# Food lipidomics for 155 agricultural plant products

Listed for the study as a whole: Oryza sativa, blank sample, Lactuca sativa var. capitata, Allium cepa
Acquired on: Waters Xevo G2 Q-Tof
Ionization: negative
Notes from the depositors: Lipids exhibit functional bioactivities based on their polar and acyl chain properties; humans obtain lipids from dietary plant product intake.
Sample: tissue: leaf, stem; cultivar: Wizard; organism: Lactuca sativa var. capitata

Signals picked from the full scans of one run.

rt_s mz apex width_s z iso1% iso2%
672 694.447 2.8e2 1 - - -
672 157.932 1.9e2 1 - - -
672 769.428 1.7e2 1 - - -
673 169.876 2.6e2 2 - - -
673 106.042 3.3e2 1 - - -
673 112.996 2.3e2 2 - - -
673 144.881 3.5e2 3 - - -
673 182.836 1.7e2 1 - - -
674 134.036 2.2e2 2 - - -
674 937.533 2.7e2 2 - - -
674 106.038 1.9e2 1 - - -
675 753.418 2.6e2 2 - - -
675 121.032 2.0e2 2 - - -
675 123.054 1.8e2 2 - - -
675 197.810 3.2e2 3 - - -
675 699.492 1.7e2 4 - - -
675 669.448 6.1e2 4 1 45 -
676 142.883 2.9e2 3 - - -
676 137.007 2.8e2 2 - - -
676 952.500 2.6e2 2 - - -
676 756.422 1.9e2 2 - - -
677 106.041 2.8e2 1 - - -
677 778.436 2.4e2 1 - - -
677 758.470 1.7e2 3 - - -
678 694.450 5.5e2 2 - - -
678 691.434 2.9e2 4 - - -
678 144.879 2.6e2 3 - - -
678 670.471 2.1e2 2 - - -
678 231.926 1.7e2 2 - - -
679 142.886 1.7e2 1 - - -
679 826.560 1.6e2 1 - - -
679 937.543 2.5e2 2 - - -
679 130.038 1.8e2 1 - - -
679 791.410 3.2e2 2 - - -
680 139.050 1.7e2 2 - - -
680 672.470 4.9e2 3 1 45 -
680 123.053 2.8e2 1 - - -
681 322.719 4.5e2 3 - - -
681 670.451 2.0e2 4 - - -
681 734.459 2.4e2 2 - - -
681 698.492 1.8e2 1 - - -
682 107.025 2.8e2 2 - - -
682 322.711 2.0e2 2 - - -
682 134.032 1.8e2 3 - - -
682 670.459 2.4e2 5 - - -
683 756.441 3.3e2 4 - - -
683 187.940 3.1e2 2 - - -
683 199.806 2.4e2 3 - - -
683 322.719 3.0e2 1 - - -
684 691.431 3.6e2 2 - - -
684 780.471 2.7e2 3 - - -
684 110.037 1.6e2 2 - - -
684 813.375 2.2e2 2 - - -
684 136.049 2.2e2 3 - - -
685 127.053 2.2e2 2 - - -
685 142.884 2.0e2 1 - - -
685 136.055 2.0e2 3 - - -
685 182.835 1.6e2 4 - - -
685 791.397 3.4e2 2 - - -
685 197.808 2.8e2 4 - - -
685 146.965 3.1e2 2 - - -
685 123.054 2.1e2 4 - - -
686 144.881 4.5e2 1 - - -
686 697.477 3.0e2 2 - - -
686 791.428 2.1e2 2 - - -
687 320.717 3.2e2 4 - - -
687 182.841 1.9e2 2 - - -
687 124.050 2.6e2 3 - - -
688 672.472 5.6e2 4 1 51 -
688 937.531 2.9e2 2 - - -
688 951.512 2.0e2 3 - - -
688 124.052 3.2e2 2 - - -
688 127.054 1.8e2 2 - - -
688 669.456 5.2e2 2 - - -
688 756.448 3.0e2 3 - - -
688 134.036 2.3e2 5 - - -
689 699.504 1.6e2 3 - - -
689 696.472 5.5e2 4 - - -
689 187.946 1.7e2 3 - - -
689 195.813 4.2e2 1 - - -
690 320.714 2.9e2 2 - - -
690 938.528 2.4e2 3 - - -
690 113.000 1.9e2 1 - - -
690 148.047 4.7e2 2 - - -
690 758.461 2.1e2 2 - - -
691 106.040 4.6e2 1 - - -
691 150.065 2.8e2 1 - - -
691 146.966 2.3e2 3 - - -
691 322.708 2.0e2 2 - - -
692 106.043 3.5e2 2 - - -
692 770.433 2.8e2 2 - - -
692 780.434 1.8e2 3 - - -
693 669.449 6.4e2 5 - - -
693 195.813 2.7e2 2 - - -
693 107.024 2.1e2 2 - - -
693 756.464 1.9e2 3 - - -
693 124.051 1.9e2 4 - - -
693 322.717 4.1e2 4 - - -
693 938.546 1.9e2 3 - - -
693 187.943 2.9e2 2 - - -
693 697.490 2.6e2 6 - - -
694 791.424 2.0e2 2 - - -
694 127.048 3.4e2 1 - - -
694 197.809 2.9e2 2 - - -
694 142.879 2.7e2 2 - - -
694 673.477 2.4e2 2 - - -
694 485.285 3.1e2 2 - - -
694 219.845 2.5e2 1 - - -
695 162.840 2.9e2 2 - - -
695 756.428 2.1e2 3 - - -
695 121.030 2.1e2 3 - - -
695 672.468 6.5e2 11 - - -
695 691.431 3.7e2 7 - - -
695 937.528 2.4e2 1 - - -
696 199.802 1.6e2 4 - - -
696 696.468 6.1e2 4 - - -
696 938.547 2.0e2 1 - - -
696 739.453 2.0e2 3 - - -
697 791.416 4.2e2 2 - - -
697 754.426 3.3e2 1 - - -
697 729.416 2.5e2 2 - - -
697 692.441 2.4e2 1 - - -
697 952.507 3.6e2 1 - - -
697 146.877 1.9e2 2 - - -
698 696.460 5.1e2 2 - - -
698 691.438 2.9e2 1 - - -
698 288.753 1.8e2 2 - - -
698 938.513 1.6e2 2 1 80 -
698 696.477 3.8e2 1 - - -
698 142.882 3.2e2 2 - - -
698 144.882 3.1e2 4 - - -
698 134.036 2.5e2 6 - - -
698 769.431 1.7e2 2 - - -
699 197.806 3.8e2 3 - - -
699 125.036 2.4e2 1 - - -
699 734.450 1.9e2 2 - - -
699 106.040 2.1e2 1 - - -
699 146.964 3.4e2 3 - - -
699 322.721 2.1e2 2 - - -
700 696.470 4.2e2 2 - - -
700 144.876 2.4e2 1 - - -
701 691.446 4.4e2 2 - - -
701 187.942 2.8e2 1 - - -
701 157.930 2.0e2 1 - - -
701 144.884 2.6e2 2 - - -
701 729.436 2.2e2 2 - - -
701 106.042 1.8e2 4 - - -
702 691.429 2.5e2 4 - - -
702 937.533 2.4e2 5 - - -
702 669.447 6.7e2 2 - - -
702 694.464 5.7e2 1 - - -
703 322.713 3.9e2 2 - - -
703 939.532 4.0e2 1 - - -
703 146.964 2.7e2 1 - - -
703 937.546 2.5e2 2 - - -
703 694.455 4.3e2 1 - - -
704 144.879 3.7e2 3 - - -
704 142.876 2.4e2 2 - - -
704 756.449 3.5e2 2 - - -
704 127.055 1.7e2 1 - - -
704 763.456 1.7e2 3 - - -
705 696.476 3.5e2 1 - - -
705 120.057 1.7e2 1 - - -
705 938.530 3.6e2 2 - - -
705 734.453 2.2e2 1 - - -
705 197.810 2.6e2 1 - - -
705 127.050 2.5e2 1 - - -
706 133.039 1.5e2 3 - - -
706 146.965 3.6e2 1 - - -
706 324.712 1.7e2 3 - - -
706 134.034 2.1e2 1 - - -
707 672.473 4.8e2 4 - - -
707 142.882 3.4e2 2 - - -
707 697.480 3.2e2 1 - - -
707 793.433 2.0e2 2 - - -
707 124.051 1.7e2 3 - - -
707 197.806 4.3e2 2 - - -
707 195.807 1.8e2 1 - - -
708 322.714 3.6e2 2 - - -
708 182.833 2.9e2 2 - - -
708 138.022 1.8e2 2 - - -
708 939.534 1.6e2 4 - - -
708 320.715 2.7e2 3 - - -
708 123.056 3.0e2 1 - - -
708 937.540 2.3e2 1 - - -
709 670.454 3.1e2 1 - - -
709 938.520 2.8e2 3 - - -
709 106.039 3.5e2 3 - - -
709 694.452 5.0e2 2 - - -
709 691.424 3.4e2 2 - - -
709 734.454 1.6e2 3 - - -
710 320.719 2.8e2 3 - - -
710 322.719 2.2e2 3 - - -
710 142.884 1.9e2 2 - - -
710 197.809 1.8e2 2 - - -
710 670.452 3.5e2 6 - - -
711 937.556 3.8e2 3 - - -
711 755.437 1.7e2 2 - - -
712 201.963 3.4e2 2 - - -
712 791.408 2.1e2 2 - - -
